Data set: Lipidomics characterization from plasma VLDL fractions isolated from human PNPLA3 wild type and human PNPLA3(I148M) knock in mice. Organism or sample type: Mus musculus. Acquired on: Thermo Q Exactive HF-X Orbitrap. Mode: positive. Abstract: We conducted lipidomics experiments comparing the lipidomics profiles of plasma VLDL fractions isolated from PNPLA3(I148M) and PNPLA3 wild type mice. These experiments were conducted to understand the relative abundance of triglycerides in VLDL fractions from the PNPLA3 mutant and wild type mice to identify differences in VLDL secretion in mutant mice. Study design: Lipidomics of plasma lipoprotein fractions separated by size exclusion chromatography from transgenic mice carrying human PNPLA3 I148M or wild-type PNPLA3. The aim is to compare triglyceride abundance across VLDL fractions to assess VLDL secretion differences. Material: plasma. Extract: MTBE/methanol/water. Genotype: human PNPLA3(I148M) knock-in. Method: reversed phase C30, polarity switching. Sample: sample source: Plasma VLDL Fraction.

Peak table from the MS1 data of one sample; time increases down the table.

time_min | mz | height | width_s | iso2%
17.15 | 222.1349 | 1.4e5 | 7 | -
17.15 | 414.2699 | 1.4e5 | 14 | -
17.15 | 341.2300 | 1.3e5 | 25 | -
17.15 | 216.1595 | 1.2e5 | 48 | -
17.15 | 645.4990 | 1.1e5 | 7 | -
17.15 | 510.4030 | 1.1e5 | 18 | -
17.15 | 261.2424 | 1.1e5 | 11 | -
17.15 | 585.4774 | 1.1e5 | 7 | -
17.15 | 305.0291 | 1.0e5 | 11 | -
17.16 | 230.1751 | 1.4e5 | 72 | -
17.16 | 251.2230 | 1.3e5 | 59 | -
17.16 | 703.5404 | 1.3e5 | 29 | -
17.17 | 235.1302 | 2.3e5 | 470 | -
17.17 | 753.6146 | 1.3e5 | 9 | -
17.17 | 337.1605 | 1.2e5 | 9 | -
17.19 | 790.5894 | 1.4e5 | 25 | -
17.19 | 218.1081 | 1.4e5 | 23 | -
17.19 | 242.1612 | 1.3e5 | 8 | -
17.20 | 770.6902 | 1.7e5 | 41 | -
17.20 | 220.9347 | 1.2e5 | 8 | -
17.22 | 240.1809 | 1.4e5 | 4 | -
17.22 | 321.2644 | 1.3e5 | 42 | -
17.22 | 381.3405 | 1.2e5 | 21 | -
17.22 | 562.5759 | 9.7e4 | 9 | -
17.23 | 282.1176 | 1.4e5 | 22 | -
17.23 | 335.9784 | 1.2e5 | 7 | -
17.23 | 668.6189 | 1.1e5 | 6 | -
17.23 | 301.1262 | 9.7e4 | 14 | -
17.25 | 665.6002 | 1.5e5 | 8 | -
17.25 | 407.3348 | 1.4e5 | 11 | -
17.25 | 366.1394 | 1.3e5 | 15 | -
17.25 | 228.1457 | 1.1e5 | 19 | -
17.26 | 265.1324 | 1.3e5 | 8 | -
17.26 | 245.1362 | 1.2e5 | 7 | -
17.26 | 606.6021 | 1.2e5 | 12 | -
17.26 | 204.1240 | 1.1e5 | 10 | -
17.26 | 353.1935 | 9.8e4 | 11 | -
17.28 | 281.2336 | 1.1e5 | 7 | -
17.29 | 747.5237 | 1.4e5 | 41 | -
17.29 | 335.2191 | 1.3e5 | 62 | -
17.29 | 432.2384 | 1.2e5 | 14 | -
17.29 | 321.2039 | 9.6e4 | 6 | -
17.31 | 679.6354 | 1.7e5 | 139 | -
17.31 | 706.5946 | 1.4e5 | 13 | -
17.31 | 353.2297 | 1.3e5 | 11 | -
17.31 | 210.0852 | 1.0e5 | 7 | -
17.32 | 341.1571 | 1.3e5 | 28 | -
17.32 | 279.1578 | 1.2e5 | 8 | -
17.34 | 381.1495 | 1.3e5 | 14 | -
17.34 | 282.1919 | 1.0e5 | 16 | -
17.35 | 456.4201 | 2.0e5 | 10 | -
17.35 | 258.1561 | 1.6e5 | 20 | -
17.35 | 364.3058 | 1.2e5 | 4 | -
17.35 | 293.1969 | 1.1e5 | 5 | -
17.35 | 307.1877 | 1.1e5 | 8 | -
17.37 | 302.2338 | 1.3e5 | 21 | -
17.37 | 207.1493 | 1.2e5 | 11 | -
17.38 | 248.1868 | 1.4e5 | 18 | -
17.38 | 536.5232 | 1.3e5 | 17 | -
17.38 | 250.1298 | 1.2e5 | 8 | -
17.38 | 261.1961 | 1.1e5 | 7 | -
17.40 | 240.1531 | 1.4e5 | 29 | -
17.40 | 271.1764 | 1.3e5 | 8 | -
17.40 | 476.3068 | 1.3e5 | 45 | -
17.40 | 645.4983 | 1.0e5 | 5 | -
17.41 | 214.0500 | 2.1e5 | 294 | -
17.41 | 409.2551 | 1.4e5 | 42 | -
17.41 | 339.2140 | 1.3e5 | 19 | -
17.41 | 668.6179 | 1.2e5 | 8 | -
17.41 | 409.1979 | 1.1e5 | 5 | -
17.42 | 578.5707 | 1.8e5 | 168 | -
17.42 | 341.2299 | 1.4e5 | 9 | -
17.42 | 601.4723 | 1.3e5 | 12 | -
17.42 | 592.5677 | 1.3e5 | 26 | -
17.42 | 235.1915 | 1.3e5 | 31 | -
17.42 | 311.1445 | 1.3e5 | 16 | -
17.42 | 201.1235 | 1.2e5 | 29 | -
17.42 | 305.1572 | 1.2e5 | 9 | -
17.44 | 245.1363 | 1.4e5 | 18 | -
17.44 | 212.1758 | 1.2e5 | 11 | -
17.44 | 309.1673 | 1.2e5 | 19 | -
17.44 | 360.3239 | 1.2e5 | 7 | -
17.44 | 223.0701 | 1.2e5 | 19 | -
17.44 | 329.1572 | 1.1e5 | 15 | -
17.44 | 273.1311 | 9.4e4 | 6 | -
17.45 | 246.1205 | 1.2e5 | 4 | -
17.45 | 240.1900 | 1.2e5 | 11 | -
17.45 | 531.5255 | 1.2e5 | 9 | -
17.47 | 593.5983 | 3.4e5 | 7 | -
17.47 | 615.5811 | 2.8e5 | 7 | -
17.47 | 430.3644 | 1.4e5 | 31 | -
17.48 | 222.1715 | 1.1e5 | 8 | -
17.50 | 414.2699 | 1.7e5 | 189 | -
17.50 | 413.3239 | 1.4e5 | 27 | -
17.50 | 748.5223 | 1.3e5 | 5 | -
17.50 | 549.4838 | 1.3e5 | 13 | -
17.50 | 238.1662 | 1.2e5 | 10 | -
17.51 | 771.6117 | 3.5e5 | 11 | -
17.51 | 503.4939 | 1.8e5 | 139 | -
17.51 | 726.6115 | 1.6e5 | 68 | -
17.51 | 637.6250 | 1.4e5 | 68 | -
17.51 | 251.1255 | 1.3e5 | 21 | -
17.51 | 341.1118 | 1.2e5 | 6 | -
17.51 | 353.2298 | 1.1e5 | 14 | -
17.51 | 249.1463 | 1.1e5 | 16 | -
17.51 | 220.9347 | 9.5e4 | 14 | -
17.53 | 241.2023 | 3.2e5 | 589 | -
17.53 | 233.1536 | 1.2e5 | 18 | -
17.53 | 307.2491 | 1.2e5 | 22 | -
17.53 | 266.1476 | 1.2e5 | 32 | -
17.53 | 294.2279 | 1.2e5 | 26 | -
17.53 | 305.0292 | 1.1e5 | 11 | -
17.53 | 792.6726 | 1.1e5 | 6 | -
17.54 | 230.1752 | 1.4e5 | 8 | -
17.54 | 483.2723 | 1.3e5 | 9 | -
17.54 | 661.6617 | 1.2e5 | 11 | -
17.54 | 210.0986 | 1.1e5 | 7 | -
17.54 | 277.2021 | 1.1e5 | 27 | -
17.54 | 269.2104 | 1.1e5 | 10 | -
17.54 | 216.1457 | 1.1e5 | 18 | -
17.56 | 240.1081 | 1.0e5 | 10 | -
17.57 | 228.1457 | 1.5e5 | 30 | -
17.59 | 339.2140 | 1.2e5 | 9 | -
17.60 | 240.1706 | 1.6e5 | 100 | -
17.60 | 321.2644 | 1.3e5 | 19 | -
17.60 | 258.1562 | 1.3e5 | 27 | -
17.62 | 306.0313 | 1.4e5 | 68 | -
17.62 | 562.5757 | 1.3e5 | 18 | -
17.62 | 203.1504 | 1.2e5 | 18 | -
17.63 | 919.8804 | 1.9e5 | 5 | -
17.63 | 956.8760 | 1.9e5 | 7 | -
17.63 | 378.3211 | 1.6e5 | 17 | -
17.63 | 409.1985 | 1.3e5 | 21 | -
17.63 | 224.9511 | 1.2e5 | 23 | -
17.63 | 354.2851 | 9.9e4 | 18 | -
17.64 | 453.3983 | 1.4e5 | 88 | -
17.64 | 647.6276 | 1.4e5 | 11 | -
17.64 | 679.6352 | 1.4e5 | 21 | -
17.64 | 274.2014 | 1.1e5 | 12 | -
17.66 | 453.3254 | 1.9e5 | 456 | -
17.66 | 229.1047 | 1.6e5 | 162 | -
17.66 | 241.0697 | 1.5e5 | 36 | -
17.66 | 263.1866 | 1.4e5 | 84 | -
17.66 | 313.9963 | 1.4e5 | 41 | -
17.66 | 390.2980 | 1.3e5 | 4 | -
17.66 | 272.1857 | 1.3e5 | 29 | -
17.66 | 311.1448 | 1.2e5 | 25 | -
17.66 | 248.1869 | 1.1e5 | 13 | -
17.66 | 335.2553 | 1.1e5 | 19 | -
17.67 | 257.1360 | 1.7e5 | 413 | -
17.67 | 452.3583 | 1.7e5 | 112 | -
17.67 | 703.5402 | 1.2e5 | 13 | -
17.67 | 215.2200 | 1.1e5 | 5 | -
17.67 | 222.1714 | 9.6e4 | 6 | -
17.69 | 272.9698 | 1.4e5 | 44 | -
17.69 | 751.6330 | 1.4e5 | 22 | -
17.69 | 282.1176 | 1.0e5 | 4 | -
17.70 | 279.1577 | 1.5e5 | 30 | -
17.70 | 360.3238 | 1.1e5 | 11 | -
17.70 | 251.2231 | 1.1e5 | 7 | -
17.70 | 341.1116 | 1.0e5 | 9 | -
17.72 | 965.8644 | 1.4e5 | 4 | -
17.72 | 716.5528 | 1.2e5 | 8 | -
17.72 | 343.2458 | 1.2e5 | 14 | -
17.72 | 216.1457 | 1.0e5 | 6 | -
17.73 | 221.1013 | 1.5e5 | 41 | -
17.73 | 365.1924 | 1.1e5 | 22 | -
17.75 | 676.6034 | 3.2e5 | 6 | -
17.75 | 305.1573 | 1.4e5 | 6 | -
17.75 | 295.2243 | 1.4e5 | 119 | -
17.76 | 757.6939 | 1.4e5 | 12 | -
17.76 | 661.6617 | 1.3e5 | 5 | -
17.76 | 987.8462 | 1.2e5 | 6 | -
17.76 | 369.3499 | 1.1e5 | 5 | -
17.76 | 267.1437 | 1.1e5 | 13 | -
17.78 | 550.5393 | 1.2e5 | 28 | -
17.78 | 263.1493 | 1.2e5 | 45 | -
17.79 | 219.1450 | 2.8e5 | 120 | -
17.79 | 392.2881 | 1.6e5 | 22 | -
17.79 | 255.1450 | 1.5e5 | 271 | -
17.79 | 286.2376 | 1.2e5 | 9 | -
17.79 | 337.1601 | 1.1e5 | 5 | -
17.81 | 321.2037 | 1.5e5 | 13 | -
17.81 | 301.1262 | 1.3e5 | 8 | -
17.81 | 335.2191 | 1.3e5 | 13 | -
17.81 | 276.1570 | 1.2e5 | 10 | -
17.81 | 222.1715 | 1.1e5 | 5 | -
17.82 | 323.2191 | 1.4e5 | 56 | -
17.82 | 240.1531 | 1.3e5 | 20 | -
17.82 | 531.5252 | 1.2e5 | 16 | -
17.82 | 240.1809 | 1.0e5 | 13 | -
17.82 | 320.2562 | 9.6e4 | 5 | -
17.84 | 281.1722 | 1.7e5 | 49 | -
17.84 | 293.2087 | 1.4e5 | 8 | -
17.84 | 390.2981 | 1.4e5 | 20 | -
17.84 | 265.1326 | 1.3e5 | 13 | -
17.84 | 517.5101 | 1.2e5 | 7 | -
17.84 | 261.1963 | 1.2e5 | 15 | -
17.84 | 282.1177 | 1.2e5 | 12 | -
17.85 | 457.2774 | 2.4e5 | 464 | -
17.85 | 302.2338 | 1.4e5 | 16 | -
17.85 | 212.1759 | 1.3e5 | 8 | -
17.85 | 270.1559 | 1.2e5 | 11 | -
17.85 | 233.1538 | 1.1e5 | 4 | -
17.85 | 283.0703 | 1.1e5 | 10 | -
17.85 | 353.1934 | 1.1e5 | 10 | -
17.87 | 240.1900 | 1.5e5 | 76 | -
17.87 | 340.3324 | 1.4e5 | 59 | -
17.87 | 430.3645 | 1.3e5 | 11 | -
17.87 | 726.4631 | 1.1e5 | 5 | -
17.88 | 740.5788 | 1.3e5 | 32 | -
17.88 | 341.1572 | 1.3e5 | 31 | -
17.88 | 267.1931 | 1.1e5 | 12 | -
17.90 | 564.5358 | 2.2e5 | 113 | -
17.90 | 238.1660 | 1.3e5 | 16 | -
17.90 | 294.2280 | 1.0e5 | 7 | -
17.90 | 732.5481 | 1.0e5 | 13 | -
17.91 | 1026.9349 | 1.6e5 | 6 | -
17.91 | 1052.9480 | 1.3e5 | 5 | -
17.91 | 286.2378 | 1.3e5 | 5 | -
17.91 | 305.0292 | 1.2e5 | 13 | -
17.92 | 1011.9163 | 1.3e5 | 5 | -
17.94 | 744.5932 | 2.1e5 | 5 | -
17.94 | 668.6180 | 1.2e5 | 10 | -
17.94 | 335.9784 | 1.1e5 | 8 | -
17.96 | 661.6620 | 1.0e5 | 6 | -
17.97 | 679.6358 | 1.8e5 | 11 | -
17.97 | 216.1456 | 1.0e5 | 7 | -
17.99 | 748.5223 | 1.6e5 | 33 | -
17.99 | 207.1493 | 1.3e5 | 37 | -
17.99 | 343.1538 | 1.3e5 | 12 | -
17.99 | 987.8471 | 1.3e5 | 4 | -
17.99 | 759.6742 | 1.2e5 | 11 | -
17.99 | 264.1811 | 1.2e5 | 8 | -
17.99 | 409.1984 | 1.1e5 | 12 | -
17.99 | 506.5130 | 1.1e5 | 11 | -
18.00 | 378.3213 | 1.6e5 | 18 | -
18.00 | 307.2492 | 1.4e5 | 22 | -
18.00 | 212.1758 | 1.3e5 | 22 | -
18.00 | 339.2140 | 1.3e5 | 11 | -
18.00 | 337.1605 | 1.2e5 | 30 | -
18.00 | 327.2019 | 1.0e5 | 13 | -
18.00 | 667.6631 | 9.9e4 | 6 | -
18.01 | 210.1795 | 2.1e5 | 438 | -
18.01 | 740.7003 | 1.1e5 | 11 | -
18.03 | 321.2645 | 1.7e5 | 13 | -
18.03 | 267.1931 | 1.2e5 | 5 | -
18.03 | 315.1225 | 1.2e5 | 21 | -
18.03 | 320.2559 | 1.2e5 | 6 | -
18.03 | 364.3055 | 1.1e5 | 12 | -
18.04 | 496.3850 | 1.5e5 | 25 | -
18.04 | 294.2278 | 1.4e5 | 28 | -
18.04 | 341.1119 | 1.2e5 | 16 | -
18.06 | 245.1363 | 1.5e5 | 41 | -
18.06 | 381.3405 | 1.2e5 | 12 | -
18.06 | 306.0314 | 1.2e5 | 9 | -
18.07 | 534.5444 | 2.1e5 | 91 | -
18.07 | 606.6022 | 1.8e5 | 110 | -
18.07 | 429.3190 | 1.6e5 | 68 | -
18.07 | 266.1476 | 1.5e5 | 34 | -
18.07 | 203.1504 | 1.3e5 | 17 | -
18.07 | 248.1869 | 1.2e5 | 14 | -
18.09 | 214.1802 | 1.6e5 | 186 | -
18.09 | 274.2015 | 1.4e5 | 23 | -
18.09 | 338.1081 | 1.4e5 | 18 | -
18.09 | 204.1241 | 1.1e5 | 10 | -
18.09 | 649.6610 | 1.0e5 | 10 | -
18.10 | 281.1599 | 1.3e5 | 28 | -
18.10 | 286.2377 | 1.2e5 | 17 | -
18.10 | 785.6883 | 1.1e5 | 11 | -
18.12 | 714.6890 | 3.4e5 | 6 | -
18.13 | 228.1457 | 1.2e5 | 18 | -
18.15 | 770.6904 | 1.4e5 | 26 | -
18.15 | 309.1673 | 1.3e5 | 9 | -
18.15 | 335.2189 | 1.3e5 | 14 | -
18.15 | 251.2231 | 1.2e5 | 16 | -
18.15 | 373.1835 | 1.2e5 | 11 | -
18.15 | 283.0701 | 1.1e5 | 10 | -
18.16 | 341.2299 | 1.4e5 | 34 | -
18.16 | 413.3240 | 1.3e5 | 18 | -
18.16 | 305.1573 | 1.2e5 | 21 | -
18.16 | 353.1933 | 1.2e5 | 7 | -
18.16 | 261.2425 | 1.1e5 | 27 | -
18.19 | 216.1595 | 1.4e5 | 25 | -
18.19 | 335.9782 | 1.1e5 | 14 | -
18.21 | 281.2336 | 1.3e5 | 12 | -
18.21 | 224.9512 | 1.2e5 | 34 | -
18.21 | 329.1571 | 9.8e4 | 7 | -
18.22 | 272.1856 | 1.4e5 | 5 | -
18.22 | 620.5992 | 1.1e5 | 8 | -
18.22 | 240.1080 | 1.0e5 | 9 | -
18.22 | 266.2226 | 1.0e5 | 8 | -
18.22 | 210.0986 | 9.6e4 | 4 | -
18.23 | 248.1869 | 1.6e5 | 72 | -
18.23 | 496.3850 | 1.4e5 | 10 | -
18.23 | 341.1115 | 1.2e5 | 7 | -
18.23 | 240.1530 | 1.1e5 | 4 | -
18.23 | 814.7152 | 1.1e5 | 4 | -
18.25 | 390.2980 | 1.3e5 | 16 | -
18.25 | 365.1926 | 1.1e5 | 11 | -
18.25 | 225.1960 | 1.0e5 | 9 | -
18.28 | 241.0696 | 1.5e5 | 41 | -
18.29 | 258.1562 | 1.2e5 | 25 | -
18.29 | 249.1465 | 1.1e5 | 11 | -
18.29 | 211.1441 | 1.1e5 | 7 | -
18.29 | 204.1239 | 1.1e5 | 10 | -
18.31 | 235.1916 | 1.4e5 | 32 | -
18.31 | 279.1441 | 1.0e5 | 11 | -
18.31 | 321.2037 | 1.0e5 | 11 | -
18.32 | 513.4199 | 1.5e5 | 54 | -
18.32 | 503.4940 | 1.4e5 | 15 | -
18.32 | 740.5786 | 1.4e5 | 29 | -
18.32 | 283.0702 | 1.3e5 | 25 | -
18.32 | 220.9347 | 1.3e5 | 42 | -
18.32 | 251.1254 | 1.2e5 | 11 | -
18.34 | 263.1494 | 1.6e5 | 34 | -
18.34 | 295.2242 | 1.3e5 | 18 | -
18.34 | 267.1930 | 1.1e5 | 6 | -
18.34 | 320.2560 | 9.9e4 | 4 | -
18.35 | 617.6346 | 1.4e5 | 16 | -
18.37 | 210.0985 | 1.1e5 | 11 | -
18.38 | 313.1620 | 1.6e5 | 136 | -
18.38 | 323.2190 | 1.5e5 | 16 | -
18.40 | 354.2849 | 1.7e5 | 12 | -
18.40 | 311.1446 | 1.2e5 | 24 | -
18.41 | 726.6117 | 1.6e5 | 33 | -
18.41 | 301.1260 | 1.0e5 | 10 | -
18.42 | 1025.9338 | 1.7e5 | 4 | -
18.42 | 230.1753 | 1.4e5 | 11 | -
18.42 | 557.4462 | 1.2e5 | 10 | -
18.42 | 263.1866 | 1.2e5 | 18 | -
18.42 | 541.4511 | 1.0e5 | 7 | -
18.44 | 1026.9302 | 3.2e5 | 8 | -
18.44 | 1011.9182 | 2.9e5 | 6 | -
18.44 | 1052.9478 | 2.8e5 | 6 | -
18.44 | 254.1610 | 1.6e5 | 49 | -
18.44 | 243.0194 | 1.3e5 | 18 | -
18.44 | 333.2398 | 1.3e5 | 18 | -
18.44 | 271.1764 | 1.1e5 | 11 | -
18.45 | 536.5231 | 1.8e5 | 73 | -
18.45 | 665.5994 | 1.7e5 | 15 | -
18.45 | 212.1758 | 1.3e5 | 10 | -
18.45 | 207.1493 | 1.3e5 | 18 | -
18.45 | 343.1539 | 1.2e5 | 13 | -
18.47 | 372.2803 | 1.9e5 | 280 | -
18.47 | 222.1349 | 1.4e5 | 56 | -
18.47 | 343.2458 | 1.3e5 | 17 | -
18.47 | 578.5711 | 1.2e5 | 8 | -
18.47 | 224.9503 | 1.2e5 | 5 | -
18.47 | 620.5985 | 1.2e5 | 12 | -
18.48 | 204.1240 | 1.3e5 | 10 | -
18.48 | 255.1450 | 1.2e5 | 14 | -
18.48 | 311.2076 | 1.1e5 | 5 | -
18.48 | 341.1116 | 1.0e5 | 11 | -
18.50 | 429.3189 | 1.4e5 | 68 | -
18.50 | 272.1857 | 1.2e5 | 11 | -
18.51 | 295.2244 | 1.2e5 | 5 | -
18.51 | 335.9783 | 9.5e4 | 5 | -
18.54 | 517.5096 | 1.3e5 | 29 | -
18.54 | 305.1572 | 1.3e5 | 15 | -
18.54 | 306.0313 | 1.2e5 | 13 | -
18.56 | 550.5392 | 1.3e5 | 34 | -
18.56 | 288.1303 | 1.0e5 | 5 | -
18.57 | 240.1530 | 1.4e5 | 34 | -
18.57 | 430.3643 | 1.4e5 | 34 | -
18.57 | 222.1714 | 1.2e5 | 7 | -
18.59 | 497.4247 | 1.3e5 | 23 | -
18.59 | 476.3069 | 1.3e5 | 11 | -
18.59 | 453.3983 | 1.3e5 | 10 | -
18.59 | 634.6337 | 1.1e5 | 7 | -
18.60 | 605.6002 | 3.5e5 | 110 | -
18.60 | 483.2724 | 1.3e5 | 4 | -
18.60 | 278.2691 | 1.2e5 | 11 | -
18.60 | 335.2193 | 1.2e5 | 4 | -
18.60 | 228.1169 | 1.0e5 | 5 | -
18.60 | 271.1765 | 1.0e5 | 19 | -
18.62 | 637.6251 | 1.5e5 | 74 | -
18.62 | 373.1833 | 1.3e5 | 18 | -
18.62 | 338.1080 | 1.3e5 | 40 | -
18.62 | 277.0693 | 1.3e5 | 14 | -
18.62 | 496.3849 | 1.3e5 | 26 | -
18.63 | 291.2539 | 1.8e5 | 166 | -
18.63 | 323.1826 | 1.6e5 | 137 | -
18.63 | 413.3239 | 1.5e5 | 32 | -
18.63 | 281.1723 | 1.4e5 | 12 | -
18.63 | 228.1456 | 1.3e5 | 11 | -
18.64 | 343.2458 | 1.2e5 | 16 | -
18.66 | 339.2142 | 1.3e5 | 12 | -
18.66 | 270.1559 | 1.3e5 | 18 | -
18.66 | 222.1713 | 1.2e5 | 6 | -
18.66 | 378.3210 | 1.2e5 | 5 | -
18.66 | 341.1571 | 1.2e5 | 21 | -
18.66 | 273.1312 | 1.1e5 | 18 | -
18.67 | 263.1492 | 1.4e5 | 12 | -
18.67 | 341.2299 | 1.3e5 | 23 | -
18.67 | 224.9500 | 1.3e5 | 11 | -
18.67 | 245.1361 | 1.3e5 | 25 | -
18.67 | 801.4952 | 1.2e5 | 7 | -
18.69 | 761.6721 | 1.3e5 | 17 | -
18.69 | 265.1325 | 1.3e5 | 14 | -
